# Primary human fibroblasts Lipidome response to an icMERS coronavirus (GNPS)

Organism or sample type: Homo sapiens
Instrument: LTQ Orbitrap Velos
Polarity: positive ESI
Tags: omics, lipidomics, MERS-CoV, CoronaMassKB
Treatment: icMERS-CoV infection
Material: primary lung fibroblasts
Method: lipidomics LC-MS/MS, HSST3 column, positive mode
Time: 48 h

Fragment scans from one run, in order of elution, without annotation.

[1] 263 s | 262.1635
<mass>115.898 115.904 118.894 149.060 150.926 164.924 244.129</mass>
<height>684 623 669 698 656 795 999</height>

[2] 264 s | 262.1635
<mass>99.064 113.038 129.173 139.096 155.058 167.132 185.184 187.198 188.207 199.200 203.926 206.251 215.022 217.212 219.230 227.050 230.209 234.198 244.182 245.162</mass>
<height>67 133 43 74 44 82 173 61 51 80 161 71 43 329 44 999 64 142 433 905</height>

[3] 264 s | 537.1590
<mass>149.045 150.044 167.055 168.055 221.084 222.084 223.063 224.063 225.043 239.095 281.051 282.051 299.061 300.062 327.964 342.018 344.976 345.976 359.029 360.029 415.037 416.037</mass>
<height>783 215 291 69 98 59 89 67 63 89 476 554 907 999 66 66 279 349 88 193 85 289</height>

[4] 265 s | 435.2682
<mass>98.984 103.039 133.086 208.953 210.950 212.946 233.148 293.183 363.260</mass>
<height>999 53 94 73 297 88 46 208 60</height>

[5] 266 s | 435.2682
<mass>211.006 272.185 285.171 293.311 303.261 316.223 321.048 322.961 325.059 347.274 360.209 361.169 363.319 375.266 377.364 382.308 399.328 401.302 403.337 417.289 418.324 426.471</mass>
<height>235 105 114 405 132 132 333 999 373 210 145 166 201 180 259 187 110 130 175 860 179 621</height>

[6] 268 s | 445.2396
<mass>123.052 137.077 181.069 183.133 195.116 237.150 239.122 253.161 255.124 297.221 311.247 313.217 371.284 385.325 387.245 427.292 429.138</mass>
<height>49 83 219 69 522 79 114 511 76 64 271 368 715 114 44 63 999</height>

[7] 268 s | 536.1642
<mass>149.045 167.055 221.084 223.063 239.095 281.051 299.062 341.018 344.976 359.028 415.036 503.106</mass>
<height>400 144 86 87 66 537 999 77 133 170 540 76</height>

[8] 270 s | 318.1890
<mass>109.083 113.128 115.092 123.087 125.056 155.150 157.086 165.155 169.153 171.145 241.790 243.178 255.272 260.201 272.247 273.260 274.122 282.300 283.140 286.183 300.293 301.213</mass>
<height>60 129 47 71 50 45 331 73 141 64 46 100 122 58 51 84 49 59 272 49 341 999</height>

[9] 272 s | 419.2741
<mass>123.082 127.149 197.158 211.145 213.049 255.237 269.217 271.168 275.156 287.229 293.209 313.289 315.268 327.225 329.298 331.234 345.144 361.283 387.344 389.280 401.301 402.368</mass>
<height>161 357 350 217 501 324 173 468 562 244 271 171 440 205 161 177 999 198 571 208 687 360</height>

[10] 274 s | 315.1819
<mass>163.072 177.088 207.098 209.114 239.125</mass>
<height>999 139 119 90 404</height>

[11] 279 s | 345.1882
<mass>123.041 137.057 138.065 139.073 151.073 153.089 179.104 181.083 183.063 195.099 197.078 197.115 211.130 213.109 237.145 239.124 253.141 255.120 271.103 271.151 313.163 345.188</mass>
<height>73 95 27 151 13 41 14 69 63 86 110 118 13 97 28 13 51 105 17 94 42 999</height>

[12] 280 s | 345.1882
<mass>123.066 136.968 138.006 139.025 153.022 181.089 183.042 195.104 197.070 199.045 211.145 213.070 237.220 253.222 255.114 271.144 287.174 299.208 300.224 313.280 327.213 328.252</mass>
<height>240 259 114 354 180 367 213 405 999 83 64 701 132 341 622 863 104 102 79 261 480 165</height>

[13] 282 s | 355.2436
<mass>165.058 195.073 209.071 223.178 241.163 267.081 277.185 281.173 285.117 309.197 323.224 337.224</mass>
<height>58 521 53 41 999 57 141 40 799 56 94 101</height>

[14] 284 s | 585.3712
<mass>184.162 202.159 283.229 284.233 285.190 302.239 385.306 386.372 402.276 467.427 485.439 486.471 553.363 567.452 568.454</mass>
<height>128 94 51 999 88 78 597 71 301 280 638 68 219 95 54</height>

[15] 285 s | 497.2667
<mass>151.073 163.073 165.088 195.099 197.114 207.098 227.125 239.125 271.151 283.151 315.178 497.274</mass>
<height>464 297 170 999 42 93 218 729 190 49 57 156</height>

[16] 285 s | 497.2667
<mass>195.083 227.121 239.084 271.106 315.183 421.237 433.365 437.270 439.388 465.290 479.323</mass>
<height>163 86 297 504 224 93 77 72 100 999 75</height>

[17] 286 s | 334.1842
<mass>97.087 99.109 109.143 113.104 115.103 123.047 131.089 149.113 155.040 157.136 167.060 169.078 171.082 204.212 271.285 274.295 288.134 289.267 299.217 315.163 316.200 317.189</mass>
<height>166 105 99 161 84 98 141 90 87 152 103 156 137 79 154 125 78 89 370 102 571 999</height>

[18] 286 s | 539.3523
<mass>99.044 123.080 149.045 150.044 151.041 167.056 181.122 215.128 281.052 282.051 283.048 284.049 299.062 300.062 301.059 302.059 361.025 362.026 416.037 417.034 418.034 506.105</mass>
<height>155 377 548 189 224 208 374 255 251 430 452 378 511 809 948 747 160 171 233 406 999 211</height>

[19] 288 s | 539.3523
<mass>123.057 181.152 215.065 281.090 282.059 283.130 409.277 411.322 427.370 445.296 463.285 479.483 481.329 506.178 522.117</mass>
<height>69 104 253 41 48 55 63 48 52 270 491 42 146 280 999</height>

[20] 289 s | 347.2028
<mass>164.131 211.207 215.132 217.160 219.204 225.229 227.288 231.137 239.233 243.178 247.060 271.209 275.266 287.152 289.199 304.272 305.096 311.241 315.233 329.183 330.262 338.270</mass>
<height>66 116 130 69 80 75 87 82 70 75 78 125 170 145 207 112 118 199 544 999 500 144</height>

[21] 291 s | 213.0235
<mass>127.143 137.124 139.132 153.105 154.156 155.184 157.188 167.134 168.129 171.183 183.007 185.168 194.217 195.176 196.244 198.993 201.083</mass>
<height>51 50 57 133 41 135 65 366 98 69 812 923 78 999 45 245 45</height>

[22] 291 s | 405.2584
<mass>109.862 123.080 140.143 146.827 149.023 167.905 196.159 197.077 198.080 201.937 255.119 339.791 372.736</mass>
<height>647 929 999 577 689 760 690 772 601 666 958 651 571</height>

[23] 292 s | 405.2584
<mass>181.177 195.058 211.195 255.278 257.209 271.194 287.190 292.338 303.214 304.241 327.399 329.285 331.322 342.370 345.331 347.360 363.364 369.414 370.423 373.277 387.276 388.265</mass>
<height>64 125 62 82 82 66 73 171 64 108 73 149 123 109 104 357 97 103 80 153 999 281</height>

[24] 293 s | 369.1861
<mass>123.090 137.166 179.225 181.131 195.167 197.117 221.164 223.106 235.234 237.167 239.170 251.209 255.150 265.205 281.214 295.211 309.245 311.319 327.205 337.243 351.238 352.336</mass>
<height>153 138 182 156 114 171 228 186 302 572 107 198 233 107 211 999 720 249 191 316 587 145</height>

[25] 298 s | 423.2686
<mass>209.189 213.144 215.153 251.153 291.193 293.166 305.297 307.215 309.241 329.170 335.238 346.748 347.368 349.195 363.219 365.336 377.305 379.305 387.280 391.261 405.244 406.141</mass>
<height>77 91 103 57 82 51 57 54 50 139 92 132 999 88 241 662 109 49 58 133 663 72</height>

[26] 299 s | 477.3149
<mass>102.128 123.042 137.057 139.073 151.073 181.084 195.099 197.078 197.115 209.115 211.093 253.141 255.120 269.134 271.113 271.152 285.166 295.187 313.164 329.156 345.188 403.198</mass>
<height>873 805 582 254 299 553 629 652 349 226 243 341 999 464 474 404 338 905 245 413 257 373</height>

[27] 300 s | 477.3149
<mass>255.165 269.115 271.177 285.170 295.163 313.204 329.223 339.353 345.184 349.246 371.307 383.248 385.232 401.292 402.418 403.303 417.210 419.158 443.392 445.257 459.242 460.307</mass>
<height>305 373 536 214 218 253 219 153 276 148 165 186 221 485 186 981 332 515 162 493 999 912</height>

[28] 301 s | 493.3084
<mass>211.087 213.215 271.195 285.203 301.237 307.338 319.155 361.190 399.390 403.365 405.333 417.367 419.226 433.226 434.447 435.386 449.337 457.291 459.425 461.252 474.476 475.389</mass>
<height>121 91 98 188 114 112 92 119 202 122 176 99 193 270 92 561 111 133 99 143 189 999</height>

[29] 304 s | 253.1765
<mass>123.049 151.115 183.100 193.148 195.139 207.161 211.224 217.154 221.149 235.150</mass>
<height>53 92 999 60 106 64 46 97 216 838</height>

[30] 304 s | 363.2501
<mass>97.065 99.044 101.060 113.060 123.080 149.023 171.948 188.220 228.190 316.831 332.958 346.201</mass>
<height>797 458 260 457 376 592 240 228 235 236 999 476</height>

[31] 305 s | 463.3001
<mass>104.897 123.041 171.149 172.153 179.103 181.023 195.099 209.114 223.204 251.160 253.142 255.120 269.139 292.203 305.099 308.112 322.137 359.189 374.993 376.260 401.190 431.198</mass>
<height>57 84 208 95 88 999 76 70 57 205 141 106 81 99 488 57 59 155 71 110 303 70</height>

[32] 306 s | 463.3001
<mass>181.034 271.201 305.157 327.225 343.388 369.260 376.409 387.434 389.273 401.318 403.271 405.357 428.259 431.378 445.304 446.230 454.425 463.307</mass>
<height>45 45 170 110 50 50 53 51 67 53 72 255 51 211 337 999 43 245</height>

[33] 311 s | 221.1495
<mass>151.023 161.146 163.124 175.141 179.047 193.099 203.158 203.929</mass>
<height>248 124 78 71 185 69 999 67</height>

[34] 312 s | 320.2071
<mass>113.098 127.152 167.120 185.098 227.097 237.116 245.066 285.257 288.044 302.188 303.151</mass>
<height>57 56 45 118 118 75 224 242 106 332 999</height>

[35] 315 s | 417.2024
<mass>119.049 123.042 123.117 128.953 135.044 137.057 139.073 181.083 183.062 195.099 197.078 197.115 202.107 211.094 213.110 216.123 255.120 255.157 269.135 329.158 329.192 346.975</mass>
<height>210 829 359 290 239 477 379 500 200 536 610 252 509 818 215 695 706 575 313 999 903 265</height>

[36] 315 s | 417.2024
<mass>123.104 181.156 197.063 202.167 209.033 211.205 216.157 255.230 269.199 271.232 281.262 329.201 343.271 357.254 359.270 371.393 381.306 382.325 385.235 398.292 399.265 400.335</mass>
<height>88 102 103 119 113 156 119 164 144 100 111 800 200 141 223 125 123 153 362 154 999 323</height>

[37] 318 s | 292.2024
<mass>131.064 209.116 218.190 221.268 222.194 232.229 233.150 234.194 235.267 246.234 250.259 256.296 257.164 260.207 273.323 274.221 275.148 276.233</mass>
<height>79 456 61 999 350 50 58 72 41 65 57 117 82 103 66 804 400 46</height>

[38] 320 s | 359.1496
<mass>91.077 97.036 127.039 145.033 219.069 231.186 249.108 251.127 251.898 267.147 341.228</mass>
<height>178 91 237 168 73 92 350 999 41 599 471</height>

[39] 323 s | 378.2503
<mass>95.097 97.023 99.137 101.033 111.099 112.964 115.114 123.107 157.118 171.074 248.157 265.321 292.235 303.247 318.281 333.326 342.374 343.206 346.414 347.105 360.163 361.214</mass>
<height>80 118 171 97 106 133 111 96 139 98 149 86 140 161 141 91 109 147 111 98 895 999</height>

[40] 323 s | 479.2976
<mass>97.065 98.984 102.128 140.143 151.074 195.099 221.151 265.176 277.302 350.916 406.901 419.208</mass>
<height>999 456 828 907 834 645 814 832 455 540 449 875</height>

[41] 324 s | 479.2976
<mass>253.228 265.212 270.872 309.241 347.332 385.415 391.344 403.341 405.417 415.394 419.276 420.409 421.325 433.124 435.180 443.501 444.422 447.349 449.372 460.485 461.351 462.351</mass>
<height>106 117 124 87 102 175 178 408 205 134 260 135 630 126 93 122 105 554 93 178 999 400</height>

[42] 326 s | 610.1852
<mass>149.045 167.055 221.084 239.095 281.051 285.010 299.062 344.976 355.070 400.985 415.036 418.995</mass>
<height>154 53 235 167 117 282 213 56 999 100 98 79</height>

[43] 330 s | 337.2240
<mass>249.170 265.229 277.214 279.320 291.330 292.289 301.280 305.240 319.263 320.285</mass>
<height>43 70 116 91 56 386 79 226 461 999</height>

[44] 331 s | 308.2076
<mass>164.157 194.100 195.221 204.262 223.232 224.180 234.177 248.218 250.208 252.270 254.245 262.272 265.281 266.223 272.274 276.249 277.296 280.140 290.259 291.200</mass>
<height>68 48 44 45 48 57 43 121 108 43 45 63 49 77 141 159 63 59 999 536</height>

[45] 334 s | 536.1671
<mass>149.045 167.055 221.084 223.063 239.095 281.051 299.062 309.204 341.018 344.976 359.029 415.037</mass>
<height>502 172 102 98 71 562 999 43 74 204 158 448</height>

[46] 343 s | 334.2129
<mass>97.056 101.048 109.073 111.109 113.071 115.093 123.033 149.027 167.146 169.071 171.165 187.131 204.211 250.169 251.155 260.189 271.215 292.274 299.298 302.238 316.244 317.149</mass>
<height>161 231 116 73 136 125 77 117 82 82 188 63 61 178 292 88 57 107 94 62 999 376</height>

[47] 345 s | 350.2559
<mass>99.094 234.187 236.292 237.226 248.205 250.225 266.252 276.248 287.316 290.308 292.268 293.237 305.310 306.349 315.353 318.202 319.240 320.262 331.389 332.282 333.315 350.254</mass>
<height>62 59 68 78 84 171 130 53 67 138 999 103 80 62 219 173 88 107 50 934 345 461</height>

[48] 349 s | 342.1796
<mass>212.949 225.154 265.276 279.336 282.198 297.293 306.316 307.280 310.350 314.303 324.250 325.234 326.142</mass>
<height>138 49 45 58 63 59 67 116 134 41 423 999 43</height>

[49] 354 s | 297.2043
<mass>102.081 195.157 196.116 227.138 237.139 239.241 251.147 253.219 261.316 265.194 279.207</mass>
<height>85 78 999 54 67 45 70 200 47 420 394</height>

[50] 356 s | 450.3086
<mass>157.044 292.324 363.330 374.341 387.345 390.385 391.329 392.345 399.291 405.481 406.331 414.266 415.337 418.395 431.323 432.358 433.268 434.172 441.259 442.001</mass>
<height>53 81 43 51 66 111 142 999 67 63 42 78 182 165 46 428 336 68 65 124</height>

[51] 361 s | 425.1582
<mass>175.114 181.127 193.219 233.139 237.221 251.237 253.217 277.285 293.236 295.293 309.222 337.332 351.325 365.307 367.250 379.367 390.337 393.262 406.398 407.333 408.343</mass>
<height>44 41 43 71 48 45 51 42 99 72 47 48 131 258 103 68 69 125 90 298 999</height>

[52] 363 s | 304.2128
<mass>233.150 234.154 248.127 286.179</mass>
<height>683 999 49 53</height>

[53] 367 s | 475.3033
<mass>137.111 211.142 239.170 327.157 329.264 343.298 345.306 361.298 371.376 373.255 387.334 391.176 399.360 401.252 415.248 417.283 429.404 439.268 440.371 443.314 457.307 458.342</mass>
<height>79 91 89 115 76 107 90 88 82 93 184 77 88 164 240 344 157 105 172 358 999 661</height>

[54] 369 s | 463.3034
<mass>157.106 181.183 255.288 271.260 305.171 327.157 353.379 361.323 369.249 386.469 387.418 389.373 403.356 405.352 427.489 431.417 444.426 445.401 446.244 447.490</mass>
<height>127 50 42 45 116 60 61 81 357 55 267 65 130 403 98 114 78 560 999 50</height>

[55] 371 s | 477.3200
<mass>216.123 255.242 262.273 265.255 365.424 383.346 392.942 401.437 413.278 417.278 419.431 430.443 436.814 441.446 444.711 445.343 447.317 458.509 459.342 460.355 461.392</mass>
<height>46 41 47 54 47 43 108 47 451 59 241 79 208 43 54 736 999 68 250 135 46</height>

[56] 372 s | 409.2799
<mass>292.237 293.241 333.366 349.291 391.376 392.335</mass>
<height>149 217 67 67 140 999</height>

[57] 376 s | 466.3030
<mass>310.302 336.245 379.349 381.220 392.405 393.458 395.114 403.413 406.315 407.325 408.307 409.277 410.206 419.407 420.410 421.363 430.657 431.372 434.365 448.392 449.369 457.515</mass>
<height>43 42 67 93 106 91 44 79 131 107 364 94 180 415 101 154 52 85 66 999 546 50</height>

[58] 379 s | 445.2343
<mass>195.162 255.277 295.185 296.183 329.222 341.166 371.315 385.169 387.305 413.232 415.261 427.347 428.299 429.151</mass>
<height>41 72 261 68 82 60 46 56 45 113 53 120 56 999</height>

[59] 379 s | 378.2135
<mass>140.143 239.198 277.155 292.202 332.233 360.228</mass>
<height>64 78 51 406 78 999</height>

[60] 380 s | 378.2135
<mass>239.247 292.229 360.314 361.230</mass>
<height>89 999 756 94</height>

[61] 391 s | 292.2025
<mass>131.088 164.180 169.169 170.222 209.208 218.248 228.197 232.280 234.194 236.202 246.270 247.193 250.272 256.234 257.227 260.232 264.279 274.265 275.184</mass>
<height>65 115 65 142 380 128 44 130 231 51 81 54 48 140 57 124 154 999 501</height>

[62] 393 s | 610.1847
<mass>149.045 167.055 221.084 239.095 281.051 285.010 299.062 344.976 355.070 400.985 415.036 418.995</mass>
<height>153 54 238 167 120 287 217 50 999 106 105 84</height>

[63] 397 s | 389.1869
<mass>105.063 106.068 107.076 119.083 127.020 128.035 129.041 216.159 235.184 264.191 265.188 266.234 267.139 281.189 282.141 283.129 329.229 333.200 357.228 370.394 371.236 372.338</mass>
<height>999 570 153 103 175 87 65 66 102 165 255 104 152 120 397 660 67 997 105 65 293 133</height>
